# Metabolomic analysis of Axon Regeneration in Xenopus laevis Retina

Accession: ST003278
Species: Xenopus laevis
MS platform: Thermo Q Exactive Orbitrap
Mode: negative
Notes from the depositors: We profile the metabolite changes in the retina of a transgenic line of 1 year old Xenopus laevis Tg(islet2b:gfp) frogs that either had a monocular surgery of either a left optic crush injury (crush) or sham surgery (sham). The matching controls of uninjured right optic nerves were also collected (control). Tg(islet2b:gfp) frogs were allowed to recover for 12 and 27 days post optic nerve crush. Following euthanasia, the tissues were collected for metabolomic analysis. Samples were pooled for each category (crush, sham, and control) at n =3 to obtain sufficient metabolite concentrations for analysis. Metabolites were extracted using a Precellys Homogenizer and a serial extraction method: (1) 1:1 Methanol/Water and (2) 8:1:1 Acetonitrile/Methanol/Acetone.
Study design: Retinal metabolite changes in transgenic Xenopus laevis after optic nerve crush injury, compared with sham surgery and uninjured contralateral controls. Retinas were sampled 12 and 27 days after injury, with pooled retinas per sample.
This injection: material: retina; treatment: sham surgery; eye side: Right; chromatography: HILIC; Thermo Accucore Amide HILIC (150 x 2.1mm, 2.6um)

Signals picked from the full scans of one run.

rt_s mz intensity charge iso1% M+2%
17 231.818 7.4e3 - - -
17 110.933 7.3e3 - - -
17 387.231 6.9e3 - - -
17 486.069 6.9e3 - - -
17 146.965 6.8e3 - - -
17 87.715 6.7e3 - - -
17 262.120 6.6e3 - - -
17 81.977 6.5e3 - - -
17 208.988 6.4e3 - - -
17 323.014 6.3e3 - - -
17 138.019 6.2e3 - - -
17 130.992 6.1e3 - - -
17 308.998 5.9e3 - - -
17 132.019 5.9e3 - - -
17 121.010 5.8e3 - - -
17 297.153 5.6e3 - - -
17 182.874 5.6e3 - - -
17 254.012 5.5e3 - - -
17 247.128 5.3e3 - - -
17 174.955 5.2e3 - - -
17 252.014 5.2e3 - - -
17 153.991 5.0e3 - - -
17 137.966 4.9e3 - - -
17 379.109 4.9e3 - - -
17 311.956 4.5e3 - - -
17 169.992 4.3e3 - - -
17 144.019 4.3e3 - - -
17 218.987 4.3e3 - - -
17 434.240 4.2e3 - - -
17 94.964 4.0e3 - - -
17 224.827 4.0e3 - - -
17 150.002 3.9e3 - - -
17 387.026 3.9e3 - - -
17 233.007 3.7e3 - - -
17 356.084 3.4e3 - - -
17 206.789 3.1e3 - - -
19 294.982 2.9e4 - - -
19 258.985 2.7e4 - - -
19 312.973 1.6e4 - - -
19 436.072 9.3e3 - - -
